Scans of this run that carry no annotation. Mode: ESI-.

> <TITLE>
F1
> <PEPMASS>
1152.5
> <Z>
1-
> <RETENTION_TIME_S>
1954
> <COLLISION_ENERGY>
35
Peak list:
* 1106.2=100.00

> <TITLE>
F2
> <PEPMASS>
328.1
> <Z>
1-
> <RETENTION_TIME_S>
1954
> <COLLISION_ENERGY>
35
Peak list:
* 282.8=4.46
* 284.8=4.27
* 310.1=100.00
* 311.0=20.20

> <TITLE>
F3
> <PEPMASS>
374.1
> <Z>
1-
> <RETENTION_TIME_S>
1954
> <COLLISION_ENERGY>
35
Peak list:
* 288.9=3.04
* 304.9=2.09
* 328.0=100.00
* 328.9=7.27
* 329.9=3.64
* 330.7=6.54
* 341.1=33.45
* 342.1=5.67

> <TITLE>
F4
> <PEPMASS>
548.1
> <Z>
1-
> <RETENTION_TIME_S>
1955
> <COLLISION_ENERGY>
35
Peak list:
* 160.8=7.95
* 219.0=100.00
* 324.2=4.65
* 328.0=21.95
* 372.8=5.58
* 387.2=10.05
* 462.8=19.56
* 463.9=4.06
* 464.9=7.43
* 477.9=19.95
* 478.9=44.43
* 480.0=17.38
* 480.7=21.14
* 486.8=4.97
* 499.9=13.13
* 500.9=23.96
* 502.0=17.11
* 503.0=44.56
* 504.2=9.42
* 504.9=12.35
* 514.2=11.57
* 528.9=4.33

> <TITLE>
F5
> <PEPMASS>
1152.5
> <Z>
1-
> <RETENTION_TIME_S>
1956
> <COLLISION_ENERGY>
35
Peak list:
* 1106.2=100.00

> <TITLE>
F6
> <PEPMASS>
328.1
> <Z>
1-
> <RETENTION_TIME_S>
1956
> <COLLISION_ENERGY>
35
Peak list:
* 234.1=2.19
* 282.8=8.89
* 284.8=7.70
* 310.0=100.00
* 311.1=19.08

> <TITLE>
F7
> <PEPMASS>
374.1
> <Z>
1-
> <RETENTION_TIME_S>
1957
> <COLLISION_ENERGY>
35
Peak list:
* 289.0=5.61
* 304.9=4.56
* 315.0=2.09
* 316.9=2.03
* 328.0=100.00
* 328.8=20.24
* 329.8=5.65
* 330.7=10.18
* 341.1=31.08
* 342.1=6.16

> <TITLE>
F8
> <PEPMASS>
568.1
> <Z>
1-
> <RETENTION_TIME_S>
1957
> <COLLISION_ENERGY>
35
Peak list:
* 207.1=19.48
* 219.0=2.42
* 304.1=20.80
* 324.8=3.05
* 347.8=100.00
* 348.8=3.03
* 484.8=2.15
* 499.1=2.52
* 500.5=12.44
* 501.5=2.61
* 510.8=3.38
* 520.9=9.70
* 521.8=8.78
* 523.0=5.17
* 524.7=3.77

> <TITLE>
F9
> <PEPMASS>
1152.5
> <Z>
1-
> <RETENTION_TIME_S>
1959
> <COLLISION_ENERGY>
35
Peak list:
* 1106.2=100.00

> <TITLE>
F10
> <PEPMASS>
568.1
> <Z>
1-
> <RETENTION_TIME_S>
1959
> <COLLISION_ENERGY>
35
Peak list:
* 207.0=15.04
* 304.0=12.27
* 324.8=3.91
* 347.9=100.00
* 348.9=2.57
* 432.9=2.14
* 498.8=5.07
* 500.7=5.95
* 506.3=3.23
* 507.2=2.13
* 508.9=3.82
* 510.9=2.04
* 521.0=7.23
* 522.1=10.62
* 523.1=5.13
* 524.0=3.68
* 525.0=2.93
* 532.2=2.53

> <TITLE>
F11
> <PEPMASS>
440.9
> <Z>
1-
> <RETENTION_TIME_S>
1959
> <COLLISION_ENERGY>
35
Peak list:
* 161.0=9.34
* 163.0=6.98
* 218.8=100.00
* 219.9=18.98
* 220.8=90.58
* 222.0=5.13
* 287.0=9.56
* 289.0=8.45
* 303.9=2.55
* 371.2=3.10
* 372.1=5.90
* 372.9=19.49
* 373.9=3.60
* 381.0=2.07
* 393.4=4.13
* 394.3=4.24
* 394.9=14.27
* 395.9=5.92
* 396.6=3.08
* 397.3=3.28

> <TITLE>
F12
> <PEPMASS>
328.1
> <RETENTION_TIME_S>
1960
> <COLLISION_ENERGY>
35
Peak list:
* 268.9=3.86
* 271.0=2.02
* 282.9=18.88
* 283.8=2.02
* 284.8=20.17
* 310.1=100.00
* 311.1=21.19

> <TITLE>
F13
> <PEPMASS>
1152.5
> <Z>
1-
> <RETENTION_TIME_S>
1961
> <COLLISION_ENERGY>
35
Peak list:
* 1106.2=100.00

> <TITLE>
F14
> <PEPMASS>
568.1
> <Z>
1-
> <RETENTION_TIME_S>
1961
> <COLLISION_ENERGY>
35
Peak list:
* 207.1=21.20
* 218.8=4.35
* 272.2=2.32
* 303.9=20.41
* 322.9=4.54
* 324.9=4.50
* 347.9=100.00
* 348.8=3.00
* 498.7=8.28
* 499.9=4.63
* 500.8=14.78
* 502.4=2.66
* 506.2=3.66
* 506.9=2.19
* 508.9=3.18
* 520.8=7.91
* 521.9=12.27
* 522.9=11.04
* 524.1=2.93
* 524.8=4.91
* 536.0=2.46
* 550.8=2.79

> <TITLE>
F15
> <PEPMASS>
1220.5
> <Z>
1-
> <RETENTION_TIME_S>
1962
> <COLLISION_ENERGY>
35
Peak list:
* 1106.3=2.36
* 1172.3=2.13
* 1173.6=9.98
* 1174.2=100.00

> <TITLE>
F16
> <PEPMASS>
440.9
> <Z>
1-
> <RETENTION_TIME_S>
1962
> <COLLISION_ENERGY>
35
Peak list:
* 161.0=10.68
* 163.0=8.59
* 218.8=100.00
* 219.9=11.41
* 220.9=71.39
* 222.0=3.90
* 286.9=10.72
* 288.8=9.30
* 304.0=2.48
* 370.9=2.74
* 372.7=22.66
* 373.8=3.16
* 381.0=2.25
* 395.0=9.62
* 396.0=4.06
* 396.9=4.58
* 422.1=2.72
* 423.9=2.17

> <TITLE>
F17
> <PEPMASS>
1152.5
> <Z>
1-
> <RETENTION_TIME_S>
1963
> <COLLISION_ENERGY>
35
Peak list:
* 1106.2=100.00

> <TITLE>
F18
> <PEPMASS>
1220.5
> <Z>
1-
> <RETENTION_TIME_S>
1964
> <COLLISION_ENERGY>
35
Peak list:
* 1106.3=2.27
* 1173.5=9.04
* 1174.2=100.00

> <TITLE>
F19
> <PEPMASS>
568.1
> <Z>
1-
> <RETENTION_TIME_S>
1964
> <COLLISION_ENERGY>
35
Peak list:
* 207.1=17.93
* 218.9=3.07
* 271.0=4.36
* 304.2=14.06
* 346.5=3.58
* 347.8=100.00
* 404.9=2.14
* 432.6=4.32
* 462.9=2.98
* 482.6=2.17
* 484.8=2.14
* 498.7=6.62
* 500.5=5.30
* 508.9=2.68
* 520.0=4.34
* 520.8=8.28
* 521.8=7.98
* 522.8=5.19
* 524.6=2.85

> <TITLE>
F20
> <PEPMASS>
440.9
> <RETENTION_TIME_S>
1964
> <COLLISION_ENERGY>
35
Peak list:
* 161.0=8.53
* 162.9=9.40
* 218.8=100.00
* 219.8=10.15
* 220.9=73.49
* 221.9=6.95
* 284.1=2.15
* 286.9=10.93
* 287.9=2.12
* 288.9=4.67
* 356.8=2.77
* 371.7=5.08
* 372.7=19.93
* 373.8=2.41
* 393.4=2.54
* 394.9=7.18
* 395.9=3.96
* 396.9=5.48

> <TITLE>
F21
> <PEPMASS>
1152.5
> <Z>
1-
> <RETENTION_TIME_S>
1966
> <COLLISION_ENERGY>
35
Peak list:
* 1106.2=100.00

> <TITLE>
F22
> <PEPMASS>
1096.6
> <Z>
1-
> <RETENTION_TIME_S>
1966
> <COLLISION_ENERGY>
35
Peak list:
* 1048.4=2.56
* 1050.2=100.00

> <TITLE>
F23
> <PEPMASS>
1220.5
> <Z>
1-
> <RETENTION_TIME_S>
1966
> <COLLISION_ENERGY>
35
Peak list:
* 1174.1=100.00

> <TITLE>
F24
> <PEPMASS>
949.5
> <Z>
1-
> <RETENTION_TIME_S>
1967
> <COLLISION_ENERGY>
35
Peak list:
* 571.4=2.83
* 607.4=7.28
* 608.3=3.19
* 625.3=3.99
* 751.3=27.64
* 752.4=9.06
* 769.3=9.88
* 770.3=3.77
* 787.4=100.00
* 788.4=39.65
* 903.0=2.23
* 913.3=5.77
* 914.4=4.66
* 931.3=19.63
* 932.2=4.87

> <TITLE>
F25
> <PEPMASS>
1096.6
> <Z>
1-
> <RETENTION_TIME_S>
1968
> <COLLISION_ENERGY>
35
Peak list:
* 1050.3=100.00

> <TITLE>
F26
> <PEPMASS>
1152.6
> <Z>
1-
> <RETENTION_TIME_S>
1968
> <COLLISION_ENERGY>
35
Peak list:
* 1106.3=100.00

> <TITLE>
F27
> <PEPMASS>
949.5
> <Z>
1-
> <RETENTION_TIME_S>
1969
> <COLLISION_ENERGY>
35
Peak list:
* 607.4=7.86
* 625.3=4.13
* 751.3=27.59
* 752.3=9.71
* 769.2=10.14
* 770.3=4.46
* 787.4=100.00
* 788.4=37.26
* 913.5=6.40
* 931.3=18.76
* 932.2=6.40

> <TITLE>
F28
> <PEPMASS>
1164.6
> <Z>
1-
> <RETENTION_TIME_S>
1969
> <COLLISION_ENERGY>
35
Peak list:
* 1116.2=2.55
* 1118.2=100.00

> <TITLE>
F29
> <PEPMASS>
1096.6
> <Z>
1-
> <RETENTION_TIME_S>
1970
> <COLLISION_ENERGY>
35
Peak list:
* 1050.2=100.00

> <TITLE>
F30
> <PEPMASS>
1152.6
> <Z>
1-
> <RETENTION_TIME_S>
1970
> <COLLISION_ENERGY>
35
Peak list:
* 1106.3=100.00

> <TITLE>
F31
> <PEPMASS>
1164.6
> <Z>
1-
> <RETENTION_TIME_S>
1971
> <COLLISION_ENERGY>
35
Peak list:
* 1118.2=100.00

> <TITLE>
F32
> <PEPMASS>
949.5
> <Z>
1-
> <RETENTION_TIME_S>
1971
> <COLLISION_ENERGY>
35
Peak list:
* 571.3=2.01
* 607.4=7.71
* 625.2=3.19
* 626.4=2.14
* 751.3=22.00
* 752.3=8.87
* 769.3=10.75
* 770.3=3.82
* 787.4=100.00
* 788.4=37.13
* 913.3=5.15
* 914.4=2.41
* 931.3=18.88
* 932.3=7.55

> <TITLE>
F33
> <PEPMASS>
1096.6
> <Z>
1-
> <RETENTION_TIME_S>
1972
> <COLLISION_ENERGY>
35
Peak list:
* 1050.3=100.00

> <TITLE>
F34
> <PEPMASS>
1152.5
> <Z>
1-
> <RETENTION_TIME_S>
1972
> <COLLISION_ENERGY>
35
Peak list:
* 1106.2=100.00

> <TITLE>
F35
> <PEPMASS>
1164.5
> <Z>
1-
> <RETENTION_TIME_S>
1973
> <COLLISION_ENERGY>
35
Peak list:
* 1118.1=100.00

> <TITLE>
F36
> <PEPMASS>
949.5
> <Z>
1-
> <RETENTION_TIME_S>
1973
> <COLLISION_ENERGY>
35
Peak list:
* 571.3=2.26
* 607.3=8.51
* 625.5=4.98
* 751.2=24.80
* 752.4=10.08
* 769.3=8.36
* 770.5=4.62
* 787.3=100.00
* 788.4=36.60
* 913.3=6.81
* 931.3=19.70
* 932.4=7.46

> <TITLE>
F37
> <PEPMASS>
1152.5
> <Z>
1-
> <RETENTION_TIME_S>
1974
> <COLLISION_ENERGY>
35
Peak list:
* 1106.2=100.00

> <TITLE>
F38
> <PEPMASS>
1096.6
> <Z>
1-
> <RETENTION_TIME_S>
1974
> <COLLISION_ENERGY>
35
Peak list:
* 1050.2=100.00

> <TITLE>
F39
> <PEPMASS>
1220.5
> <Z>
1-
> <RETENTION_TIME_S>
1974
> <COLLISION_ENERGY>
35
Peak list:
* 1106.2=2.26
* 1174.1=100.00

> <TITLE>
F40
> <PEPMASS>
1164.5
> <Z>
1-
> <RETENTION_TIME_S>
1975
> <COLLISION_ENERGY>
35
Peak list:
* 1050.2=2.07
* 1116.3=2.31
* 1118.1=100.00

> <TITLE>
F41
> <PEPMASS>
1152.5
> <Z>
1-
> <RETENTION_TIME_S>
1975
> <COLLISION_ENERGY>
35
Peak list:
* 1106.3=100.00

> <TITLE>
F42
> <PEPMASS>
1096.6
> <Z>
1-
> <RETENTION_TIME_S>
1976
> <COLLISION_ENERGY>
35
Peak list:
* 1050.3=100.00

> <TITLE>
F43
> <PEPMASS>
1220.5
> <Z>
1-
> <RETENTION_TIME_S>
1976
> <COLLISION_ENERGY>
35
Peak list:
* 1106.2=2.82
* 1174.1=100.00

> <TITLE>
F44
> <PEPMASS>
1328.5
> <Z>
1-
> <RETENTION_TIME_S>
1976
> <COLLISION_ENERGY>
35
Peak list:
* 944.3=9.34
* 945.3=3.42
* 974.3=8.62
* 975.3=3.32
* 1106.3=100.00
* 1107.2=33.54
* 1108.3=11.07

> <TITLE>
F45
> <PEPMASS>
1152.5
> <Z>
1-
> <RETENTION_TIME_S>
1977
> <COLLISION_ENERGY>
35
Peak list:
* 1106.2=100.00

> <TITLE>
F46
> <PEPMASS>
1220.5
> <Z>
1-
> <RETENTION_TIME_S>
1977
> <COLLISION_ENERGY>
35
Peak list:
* 1106.2=2.39
* 1174.1=100.00

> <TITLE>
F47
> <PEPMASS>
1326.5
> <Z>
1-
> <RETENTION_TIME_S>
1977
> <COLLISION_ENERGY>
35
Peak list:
* 944.3=10.04
* 974.2=10.42
* 1106.2=100.00
* 1107.3=8.81

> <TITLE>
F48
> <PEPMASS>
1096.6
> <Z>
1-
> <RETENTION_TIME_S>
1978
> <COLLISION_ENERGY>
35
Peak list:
* 1048.4=2.24
* 1049.8=10.05
* 1050.4=100.00

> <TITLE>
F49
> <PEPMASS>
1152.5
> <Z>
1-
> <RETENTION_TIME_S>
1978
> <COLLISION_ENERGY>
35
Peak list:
* 1106.3=100.00

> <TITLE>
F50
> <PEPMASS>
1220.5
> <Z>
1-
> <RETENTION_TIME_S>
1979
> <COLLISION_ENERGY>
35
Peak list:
* 1106.3=2.44
* 1174.1=100.00

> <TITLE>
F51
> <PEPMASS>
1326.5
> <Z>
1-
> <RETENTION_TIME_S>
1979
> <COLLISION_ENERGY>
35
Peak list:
* 944.3=11.18
* 974.4=10.83
* 1106.3=100.00
* 1107.4=6.18

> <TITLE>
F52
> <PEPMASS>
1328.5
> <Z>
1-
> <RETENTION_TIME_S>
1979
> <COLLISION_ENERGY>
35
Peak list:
* 944.3=9.14
* 945.3=2.59
* 974.3=9.30
* 975.3=3.02
* 1106.3=100.00
* 1107.3=36.99
* 1108.2=11.03

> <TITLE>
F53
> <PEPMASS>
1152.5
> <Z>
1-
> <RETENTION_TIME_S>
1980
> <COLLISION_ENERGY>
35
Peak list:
* 1106.3=100.00

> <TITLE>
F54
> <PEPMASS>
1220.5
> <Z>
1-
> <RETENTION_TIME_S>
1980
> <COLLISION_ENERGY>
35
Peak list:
* 1106.3=2.14
* 1174.1=100.00

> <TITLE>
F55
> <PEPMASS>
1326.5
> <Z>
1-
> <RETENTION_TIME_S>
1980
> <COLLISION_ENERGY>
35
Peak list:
* 944.3=10.98
* 974.3=11.51
* 1106.2=100.00
* 1107.2=10.05

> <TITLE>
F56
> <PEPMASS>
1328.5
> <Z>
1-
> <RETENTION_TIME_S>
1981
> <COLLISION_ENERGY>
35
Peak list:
* 944.3=9.30
* 945.4=3.07
* 974.4=9.41
* 975.3=2.78
* 1106.2=100.00
* 1107.3=33.84
* 1108.3=10.55

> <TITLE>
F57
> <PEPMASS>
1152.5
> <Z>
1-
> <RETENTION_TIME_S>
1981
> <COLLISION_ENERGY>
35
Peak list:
* 1106.2=100.00

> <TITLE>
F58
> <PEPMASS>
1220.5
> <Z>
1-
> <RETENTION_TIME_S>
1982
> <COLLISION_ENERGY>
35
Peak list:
* 1106.3=2.55
* 1174.1=100.00

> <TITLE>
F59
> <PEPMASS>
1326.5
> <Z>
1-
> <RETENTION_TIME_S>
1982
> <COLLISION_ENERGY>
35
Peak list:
* 944.4=10.92
* 974.4=10.21
* 1106.3=100.00
* 1107.2=4.96

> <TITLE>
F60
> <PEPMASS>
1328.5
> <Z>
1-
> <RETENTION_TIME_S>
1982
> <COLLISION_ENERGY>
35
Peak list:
* 944.3=7.50
* 945.3=3.54
* 974.3=10.26
* 975.4=2.75
* 1106.2=100.00
* 1107.2=38.43
* 1108.4=9.70

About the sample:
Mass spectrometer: Thermo Scientific LTQ FT
